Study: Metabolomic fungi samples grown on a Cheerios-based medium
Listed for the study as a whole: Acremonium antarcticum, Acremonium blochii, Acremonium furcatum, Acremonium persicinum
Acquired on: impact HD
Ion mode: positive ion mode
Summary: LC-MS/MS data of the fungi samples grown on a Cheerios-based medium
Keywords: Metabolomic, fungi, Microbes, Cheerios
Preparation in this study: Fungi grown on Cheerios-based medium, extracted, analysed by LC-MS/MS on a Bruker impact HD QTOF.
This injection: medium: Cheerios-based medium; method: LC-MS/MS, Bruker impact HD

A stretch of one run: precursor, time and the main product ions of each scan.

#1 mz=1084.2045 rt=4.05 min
<peaks>
375.0475 999
377.0573 998
351.0633 624
373.0453 521
376.0496 498
378.0603 320
374.0494 214
554.0515 195
353.0609 181
555.0511 174
563.0569 164
554.5547 131
352.0627 117
563.5574 112
565.0579 99
553.5528 96
564.5583 93
397.0332 92
555.5601 91
379.0616 75
556.0713 75
388.0332 74
</peaks>

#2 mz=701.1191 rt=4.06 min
<peaks>
351.0631 999
353.0611 240
352.0663 170
336.0396 91
354.0648 30
320.0440 25
338.0356 21
</peaks>

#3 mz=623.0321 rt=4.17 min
<peaks>
623.0336 999
540.0061 998
477.9869 363
558.0174 315
475.9920 242
455.9839 239
393.9673 219
415.9699 130
413.9747 124
351.9606 92
541.0145 91
331.9510 80
478.9830 61
333.9480 59
457.9810 59
289.9444 56
559.0141 55
209.0802 50
269.9337 45
291.9374 44
353.9543 43
</peaks>

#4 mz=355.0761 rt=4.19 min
<peaks>
165.0537 999
215.0101 641
285.0512 246
217.0071 245
287.0489 99
166.0565 92
199.9883 75
353.1591 57
216.0125 55
270.0279 50
150.0294 47
257.0557 41
306.0300 35
122.0353 34
69.0329 33
253.0261 30
311.0689 29
218.0017 29
321.0523 29
286.0533 28
327.0877 25
293.0571 24
</peaks>

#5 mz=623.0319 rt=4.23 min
<peaks>
623.0313 999
540.0068 880
477.9904 311
558.0146 287
393.9711 204
475.9946 157
455.9881 138
413.9793 112
541.0062 107
415.9690 99
351.9580 94
331.9538 93
289.9395 68
353.9575 59
457.9813 52
134.0588 51
209.0775 47
290.9295 44
181.0829 43
291.9417 38
373.9626 37
</peaks>

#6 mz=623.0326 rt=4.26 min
<peaks>
623.0319 999
540.0063 928
558.0157 304
477.9883 286
475.9920 193
393.9709 180
455.9857 177
415.9731 131
413.9753 115
541.0091 99
331.9508 96
351.9608 91
457.9756 68
289.9424 54
309.9504 53
</peaks>

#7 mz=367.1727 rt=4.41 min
<peaks>
255.0416 999
257.0396 291
256.0452 130
237.1105 93
123.0784 92
123.0430 78
121.0604 61
255.0076 52
121.0994 52
240.0148 48
349.0873 45
151.0384 43
209.0774 42
137.0560 36
97.0638 36
258.0382 34
111.0779 34
224.9954 33
306.0258 31
137.0947 29
195.1032 28
252.1240 27
</peaks>

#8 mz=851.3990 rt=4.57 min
<peaks>
437.1930 999
438.1970 319
415.2054 107
123.0405 90
137.0544 68
99.0445 65
384.2769 64
153.0910 60
131.0683 59
255.1198 59
439.1975 56
197.0803 54
311.1386 51
139.0722 50
97.0635 48
413.1820 46
209.0767 46
281.1355 43
369.2039 43
123.0793 42
195.0970 41
471.2254 40
</peaks>

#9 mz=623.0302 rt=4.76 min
<peaks>
540.0051 999
623.0305 954
558.0144 314
477.9882 305
475.9927 169
455.9902 161
393.9725 147
541.0118 106
413.9754 101
415.9731 86
331.9539 84
123.0781 63
478.9821 55
457.9811 54
329.9550 52
289.9451 50
351.9594 49
123.0420 47
291.9372 46
290.9267 45
373.9625 39
395.9645 39
</peaks>

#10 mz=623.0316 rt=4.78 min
<peaks>
623.0336 999
540.0049 913
477.9890 368
558.0177 341
393.9700 211
475.9946 183
455.9841 157
415.9714 151
413.9803 120
331.9530 87
457.9851 86
541.0125 81
123.0405 80
351.9588 67
373.9600 54
289.9444 54
193.0819 51
478.9855 51
137.0561 47
559.0214 47
309.9553 46
</peaks>

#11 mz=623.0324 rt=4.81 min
<peaks>
623.0339 999
540.0056 861
477.9875 312
558.0161 301
475.9911 201
393.9716 157
455.9861 152
413.9768 113
541.0090 104
351.9565 89
415.9688 86
331.9532 76
289.9472 58
123.0409 56
457.9847 55
123.0800 54
290.9255 46
559.0200 40
237.1089 39
</peaks>

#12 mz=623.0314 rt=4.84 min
<peaks>
540.0062 999
623.0316 985
477.9891 262
558.0154 232
475.9931 220
367.1356 180
455.9903 178
393.9706 176
413.9770 144
281.0983 125
331.9515 117
541.0084 106
415.9696 99
351.9633 93
453.1737 80
123.0393 67
539.2103 67
195.0599 59
123.0806 59
269.9386 57
291.9388 55
478.9918 51
</peaks>

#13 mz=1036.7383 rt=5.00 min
<peaks>
1036.7389 999
649.4544 229
564.4021 136
650.4568 102
493.3630 98
280.2282 86
762.5428 84
123.0405 76
281.2256 56
255.1252 48
565.4146 43
179.0664 42
197.0754 40
123.0796 37
441.2013 37
121.0581 35
847.5801 34
252.2283 32
187.0962 32
295.1525 32
485.2278 31
219.0959 30
</peaks>

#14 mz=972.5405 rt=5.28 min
<peaks>
334.1760 999
445.2440 952
346.1750 653
360.1914 610
542.2991 532
624.3699 491
446.2466 313
516.2821 251
841.4774 231
335.1785 219
199.1074 198
397.2441 181
543.3014 162
625.3741 162
539.3188 140
756.4296 140
259.1426 136
361.1938 133
457.2422 125
347.1786 124
231.1464 115
842.4850 108
</peaks>

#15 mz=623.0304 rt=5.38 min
<peaks>
623.0319 999
540.0065 675
558.0178 264
477.9881 254
393.9698 130
455.9881 108
475.9927 95
413.9749 93
415.9727 83
351.9634 59
287.9446 50
541.0098 48
311.9487 48
331.9518 46
289.9402 43
123.0409 43
291.9374 40
478.9909 36
195.0984 35
267.1208 35
274.9308 35
559.0186 35
</peaks>

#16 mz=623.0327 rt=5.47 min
<peaks>
623.0326 999
540.0065 852
477.9897 258
558.0174 217
475.9895 173
393.9723 166
455.9858 129
331.9530 126
415.9756 95
413.9748 83
351.9590 80
97.0658 75
457.9831 72
541.0093 72
123.0422 68
289.9444 50
353.9569 47
279.1199 46
291.9428 46
137.0547 44
295.1516 42
391.9719 42
</peaks>

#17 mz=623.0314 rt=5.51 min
<peaks>
623.0316 999
540.0062 754
477.9874 268
558.0166 253
475.9944 180
393.9739 169
455.9884 136
415.9716 125
413.9732 119
541.0028 110
123.0401 103
209.0785 77
123.0810 67
331.9562 62
323.1457 57
351.9591 55
247.9314 55
290.9254 52
181.0844 45
295.1163 43
223.0934 43
621.4075 42
</peaks>

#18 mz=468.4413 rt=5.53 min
<peaks>
368.3526 999
468.4423 583
311.2939 561
369.3556 267
328.3214 144
102.0907 136
312.2981 131
123.1160 43
329.3250 41
370.3572 38
85.0650 26
412.3801 25
</peaks>

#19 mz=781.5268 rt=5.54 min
<peaks>
781.5269 999
184.0727 603
123.0398 138
137.0571 94
185.0749 72
223.0966 69
181.0787 67
113.0570 61
139.0736 60
197.0802 55
385.1856 55
438.1329 53
309.1308 53
255.1218 51
323.1508 51
383.2001 50
381.1924 50
195.0961 49
267.1210 49
295.1531 49
343.1692 48
423.2320 48
</peaks>

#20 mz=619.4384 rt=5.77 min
<peaks>
540.0048 999
619.4400 720
477.9905 323
558.0154 301
475.9936 265
415.9731 176
455.9863 173
413.9785 166
393.9708 150
351.9616 140
329.1584 123
331.9534 118
123.0418 107
123.0810 103
541.0131 91
291.9366 85
353.9541 75
255.1211 72
209.0760 70
395.9622 66
137.0573 64
223.0933 57
</peaks>

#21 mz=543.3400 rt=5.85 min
<peaks>
543.3419 999
322.1850 353
181.0836 168
123.0401 157
149.0747 137
407.2379 136
396.2557 111
209.0798 108
334.2744 95
321.1795 93
411.3051 92
123.0790 89
195.0988 85
255.1181 84
487.2786 81
283.1150 77
137.0554 76
197.0779 72
271.1193 71
279.1551 71
137.0933 70
182.0898 66
</peaks>

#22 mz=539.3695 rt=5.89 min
<peaks>
407.2401 999
321.1809 457
137.0569 306
309.1312 256
181.0828 237
123.0794 229
137.0942 219
395.2522 216
177.0879 200
95.0878 188
237.1086 185
265.1122 184
251.1239 182
209.0774 179
235.1271 179
122.0949 164
307.1518 164
223.0912 162
195.0994 153
317.1464 153
249.1069 149
293.1708 148
</peaks>

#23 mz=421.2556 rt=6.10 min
<peaks>
421.2563 999
153.0541 776
171.0638 445
125.0581 182
361.2361 160
309.1325 139
249.1083 107
123.0781 107
154.0570 100
135.0419 97
227.1288 91
172.0659 86
97.0636 72
419.3070 59
237.1141 58
109.0997 53
419.1959 53
362.2355 51
349.1604 49
137.0554 47
111.0793 46
181.0812 45
</peaks>

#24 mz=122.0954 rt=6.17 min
<peaks>
122.0952 999
107.0715 271
106.0640 236
79.0527 109
120.0774 71
104.0544 71
95.0439 63
108.0778 46
105.0414 44
</peaks>

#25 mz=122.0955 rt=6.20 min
<peaks>
122.0954 999
106.0655 305
107.0720 224
120.0780 103
79.0531 83
107.0480 48
94.0597 45
</peaks>

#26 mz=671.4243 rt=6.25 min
<peaks>
671.4244 999
407.2408 352
360.2153 350
408.2439 93
361.2162 71
615.3650 46
123.0408 29
669.4153 27
195.0982 26
181.0835 22
329.1527 21
209.0763 19
295.1536 18
255.1201 18
616.3613 17
311.1478 16
385.1819 16
137.0558 15
151.0715 14
279.1576 14
197.0785 13
253.1025 13
</peaks>

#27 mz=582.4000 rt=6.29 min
<peaks>
232.1326 999
276.1230 849
230.1172 796
322.1284 556
304.1170 409
294.1333 297
204.1378 254
169.0491 231
248.1271 231
258.1123 186
233.1361 154
202.1221 135
260.1279 134
277.1258 119
231.1202 113
323.1315 109
278.1378 105
203.1061 88
378.1914 88
305.1205 81
136.0747 71
295.1394 57
</peaks>

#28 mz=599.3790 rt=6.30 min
<peaks>
322.1290 999
276.1233 835
232.1326 759
230.1174 515
304.1180 466
294.1329 452
548.3218 282
378.1919 250
169.0486 246
248.1273 212
323.1311 192
331.1536 180
278.1376 175
204.1372 171
260.1276 154
277.1277 151
233.1340 149
258.1143 129
302.1029 120
231.1210 89
305.1204 89
247.0940 89
</peaks>

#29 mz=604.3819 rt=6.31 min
<peaks>
604.3813 999
602.3664 491
548.3179 79
546.3022 51
549.3233 20
547.3114 17
474.2487 11
</peaks>

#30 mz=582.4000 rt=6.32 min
<peaks>
230.1171 999
276.1230 711
302.1024 664
232.1327 552
179.0326 440
322.1282 251
231.1202 213
304.1173 189
260.0920 165
202.1205 141
204.1374 140
274.1056 135
248.1275 127
294.1313 126
332.1840 121
303.1050 107
258.1119 102
320.1118 99
376.1767 98
169.0484 93
277.1265 93
228.1024 74
</peaks>

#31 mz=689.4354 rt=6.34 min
<peaks>
689.4346 999
353.1768 115
251.1071 81
307.0980 79
381.1691 76
123.0409 61
255.1196 59
195.0995 56
279.1002 53
517.3242 52
325.1797 51
197.0772 50
209.0784 45
633.3765 42
329.1547 41
385.1845 39
313.1632 39
324.1236 38
237.1094 37
455.2471 35
398.1970 34
181.0807 34
</peaks>

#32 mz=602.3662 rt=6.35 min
<peaks>
602.3649 999
353.1762 359
251.1062 286
123.0418 284
181.0833 263
123.0799 220
329.1527 210
209.0806 209
197.0780 193
307.0974 192
279.1006 186
548.3202 186
255.1194 183
237.0927 182
195.1004 161
341.1628 140
295.1539 134
223.0916 128
546.3111 121
280.1018 120
381.1785 111
311.1433 110
</peaks>

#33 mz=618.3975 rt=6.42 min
<peaks>
618.3992 999
616.3826 545
540.0049 261
123.0402 103
369.1647 102
181.0841 88
562.3383 84
295.0999 83
329.1544 83
558.0143 78
477.9871 67
267.1013 64
560.3223 63
393.9703 62
475.9914 54
295.1486 50
313.1598 48
195.0994 47
139.0708 44
255.1169 44
137.0545 42
209.0790 41
</peaks>

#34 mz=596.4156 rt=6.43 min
<peaks>
244.1324 999
123.0413 669
295.1527 395
316.1169 296
209.0782 295
197.0777 276
246.1481 276
279.1211 276
251.1257 272
237.1110 263
181.0828 248
137.0580 247
318.1310 243
207.1027 231
313.1621 225
255.1181 214
195.0965 212
245.1385 210
223.0921 205
109.0995 205
336.1467 196
308.1534 192
</peaks>

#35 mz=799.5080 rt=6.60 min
<peaks>
799.5082 999
407.2402 411
488.2980 360
663.4061 134
489.3029 105
408.2439 86
279.1561 71
151.0714 43
219.1211 42
664.4123 41
123.0403 36
360.2158 28
409.2445 25
255.1184 23
665.4117 20
195.0970 20
181.0823 20
197.0758 20
237.1096 17
209.0768 17
179.1048 17
490.3072 15
</peaks>

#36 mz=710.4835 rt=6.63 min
<peaks>
376.1383 999
330.1330 945
302.1385 765
284.1277 741
348.1440 683
286.1431 432
386.1959 428
358.1277 313
394.1493 312
312.1231 294
404.2062 289
314.1380 239
304.1531 211
331.1363 204
332.1461 197
450.2125 188
377.1425 179
358.2021 167
285.1310 163
303.1408 145
256.1323 144
260.1272 127
</peaks>

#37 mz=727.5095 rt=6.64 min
<peaks>
676.4026 999
376.1386 834
330.1327 585
674.3875 511
348.1449 422
302.1380 414
386.1943 366
284.1269 346
394.1486 240
404.2057 236
377.1404 196
286.1418 186
506.2740 186
450.2104 183
332.1481 159
358.1271 152
675.3902 142
387.2012 139
602.3278 135
312.1219 129
460.2698 118
358.1999 118
</peaks>

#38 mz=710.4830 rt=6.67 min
<peaks>
284.1289 999
358.2009 913
386.1953 611
302.1366 581
374.1218 553
330.1316 538
376.1380 439
256.1325 396
260.0909 389
460.2708 369
346.1286 270
348.1436 263
285.1293 261
330.2084 260
328.1163 236
300.1210 230
387.2010 219
195.0974 186
430.1911 186
286.1438 184
251.0538 177
385.1864 177
</peaks>

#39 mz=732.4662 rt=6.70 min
<peaks>
732.4663 999
730.4556 197
184.0714 99
123.0398 81
676.4047 50
195.0995 48
477.3191 43
255.1214 41
181.0829 38
137.0560 36
387.2044 36
197.0783 35
223.0928 35
237.1089 35
209.0764 31
385.1841 29
329.1562 27
267.1212 25
415.2013 25
427.2307 25
279.1208 25
311.1460 23
</peaks>

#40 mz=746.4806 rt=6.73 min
<peaks>
746.4805 999
744.4656 798
688.4006 57
690.4191 45
689.4052 20
123.0406 17
453.1902 16
</peaks>

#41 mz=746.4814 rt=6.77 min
<peaks>
744.4675 999
746.4833 576
357.1491 173
353.1561 139
355.1714 131
353.1913 99
123.0406 94
209.0775 72
359.1645 70
308.2933 69
255.1201 67
685.4799 66
183.0620 66
137.0570 59
354.1639 58
355.1396 58
355.2095 53
377.3218 52
123.0808 51
111.0778 50
688.4048 49
358.1553 48
</peaks>

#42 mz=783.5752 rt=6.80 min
<peaks>
184.0730 999
123.0407 195
209.0785 127
137.0558 108
181.0825 107
193.0835 101
195.1001 96
237.1095 91
255.1195 89
313.1641 78
122.0947 77
365.1942 77
253.1048 76
397.1894 74
211.0938 72
197.0763 69
329.1586 66
781.4088 65
311.1455 64
135.0764 61
251.1280 60
221.1141 60
</peaks>

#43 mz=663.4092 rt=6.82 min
<peaks>
663.4085 999
123.0407 75
209.0796 56
137.0565 54
255.1191 53
607.3440 52
197.0774 46
279.1572 40
267.1206 38
661.4374 38
181.0830 37
329.1550 36
111.0790 33
323.1458 31
387.1991 31
660.4461 30
139.0720 28
195.0959 25
349.2006 25
97.0634 25
253.1037 25
325.1609 25
</peaks>

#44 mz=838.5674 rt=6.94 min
<peaks>
402.1548 999
448.1605 557
384.1436 532
458.2172 485
356.1488 327
420.1667 316
514.2799 313
403.1583 253
504.2222 237
430.1507 233
338.1378 213
374.1599 195
440.2085 167
459.2180 151
449.1620 130
385.1473 124
634.3577 120
515.2825 119
476.2260 115
412.2123 105
357.1504 102
532.2913 100
</peaks>

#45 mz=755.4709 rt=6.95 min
<peaks>
755.4702 999
184.0728 395
753.4557 30
699.4100 30
209.0771 29
431.2057 26
257.0805 26
181.0838 24
123.0410 23
357.1292 22
137.0562 22
185.0764 20
267.1191 19
700.4158 19
397.1851 18
123.0778 18
323.1491 17
375.1447 17
319.0818 17
301.0711 17
255.1216 17
403.2148 16
</peaks>

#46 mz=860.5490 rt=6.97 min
<peaks>
860.5486 999
858.5339 389
804.4839 34
802.4720 16
805.4877 15
</peaks>

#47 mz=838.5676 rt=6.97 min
<peaks>
402.1547 999
458.2172 637
338.1376 622
384.1438 450
514.2783 450
448.1594 429
356.1489 425
486.2863 349
440.2068 262
412.2117 242
459.2187 240
504.2244 236
374.1597 225
403.1571 210
588.3583 203
420.1659 202
515.2844 180
532.2916 177
385.1467 168
310.1412 167
328.1526 163
430.2216 150
</peaks>

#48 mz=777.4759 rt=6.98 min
<peaks>
777.4758 999
774.5142 93
723.4284 80
721.4152 73
775.5182 52
123.0402 43
724.4359 30
255.1237 29
197.0782 26
321.0966 25
195.0996 25
377.1611 22
295.1198 21
403.1925 21
123.0779 20
722.4192 20
209.0807 19
359.1492 19
329.1559 19
433.2222 18
387.2018 17
181.0847 17
</peaks>

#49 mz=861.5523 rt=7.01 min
<peaks>
861.5528 999
415.1745 366
471.2379 297
527.2994 276
858.5320 140
472.2392 118
859.5364 109
416.1778 100
528.3035 100
563.2280 80
581.2356 74
675.3510 73
804.4846 51
619.2921 49
731.4189 48
181.0816 42
267.1194 38
529.3021 37
163.1095 31
473.2393 30
564.2271 28
195.0962 28
</peaks>

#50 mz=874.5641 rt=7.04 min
<peaks>
874.5640 999
872.5491 727
818.4995 20
816.4865 19
</peaks>

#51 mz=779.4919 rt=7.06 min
<peaks>
779.4922 999
777.4771 84
184.0721 65
723.4302 45
123.0404 24
724.4353 18
255.1175 15
209.0791 15
223.0924 13
403.1934 13
237.1074 11
137.0570 11
197.0770 11
181.0832 10
195.0982 9
421.2166 9
279.1557 9
649.3578 8
253.1393 8
407.2434 8
425.2132 8
385.1851 8
</peaks>

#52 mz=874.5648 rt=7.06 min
<peaks>
874.5637 999
872.5493 801
818.5060 24
123.0418 20
817.4909 16
816.4830 16
819.5057 16
</peaks>

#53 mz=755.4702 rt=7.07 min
<peaks>
755.4713 999
184.0720 134
699.4062 33
123.0395 25
405.2283 23
257.0801 19
700.4138 18
209.0777 18
331.1527 17
753.4577 16
137.0570 13
267.1191 13
237.1075 12
197.0775 11
397.1834 11
255.1206 11
181.0834 10
229.0826 10
223.0953 10
329.1589 10
625.3346 10
385.1822 10
</peaks>

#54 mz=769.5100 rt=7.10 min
<peaks>
333.0968 999
315.0860 708
389.1596 608
379.1024 602
351.1076 562
445.2219 541
371.1484 333
287.0907 326
343.1543 261
435.1650 249
305.1013 227
269.0806 206
361.0914 200
407.1711 198
334.1005 191
390.1627 185
767.4718 158
446.2255 155
519.2940 153
289.1062 151
463.2335 151
317.1006 145
</peaks>

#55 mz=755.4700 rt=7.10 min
<peaks>
755.4706 999
184.0726 157
753.4572 42
699.4066 36
123.0399 25
209.0776 25
237.1081 21
137.0582 20
193.0798 16
255.1213 15
397.1814 14
183.0605 13
253.1027 13
181.0835 13
295.1515 12
700.4070 11
381.1906 11
197.0744 10
223.0909 10
385.1828 10
329.1559 10
439.2172 10
</peaks>

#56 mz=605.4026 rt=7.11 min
<peaks>
605.4034 999
225.0751 432
545.3805 279
433.2567 166
602.4378 161
207.0651 130
603.4412 114
493.2772 96
546.3884 80
161.0589 74
179.0701 57
226.0768 54
197.0810 53
123.0422 47
189.0551 41
281.1353 40
434.2610 39
494.2804 35
490.3098 34
208.0688 32
255.1176 32
321.1324 31
</peaks>

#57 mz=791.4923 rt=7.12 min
<peaks>
791.4923 999
735.4286 45
736.4356 21
788.5245 8
661.3608 7
</peaks>

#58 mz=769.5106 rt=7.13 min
<peaks>
333.0970 999
445.2229 828
269.0809 773
389.1584 738
343.1528 662
315.0854 639
379.1013 624
371.1484 549
287.0917 488
417.2275 449
351.1077 383
315.1596 328
519.2931 321
241.0851 288
767.4693 287
305.1006 284
446.2261 284
361.0915 283
463.2348 255
435.1657 226
334.0987 226
491.3009 216
</peaks>

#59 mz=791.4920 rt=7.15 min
<peaks>
791.4919 999
735.4296 46
736.4323 18
661.3571 11
737.4385 6
</peaks>

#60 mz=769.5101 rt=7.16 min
<peaks>
269.0800 999
417.2281 556
343.1540 519
445.2222 273
519.2952 251
491.3004 238
371.1488 230
241.0859 230
315.1581 215
270.0842 190
287.0916 168
418.2310 140
389.2317 129
344.1575 128
361.1648 115
315.0871 114
389.1601 108
333.0970 85
446.2266 73
227.0703 68
492.3036 61
213.0900 60
</peaks>
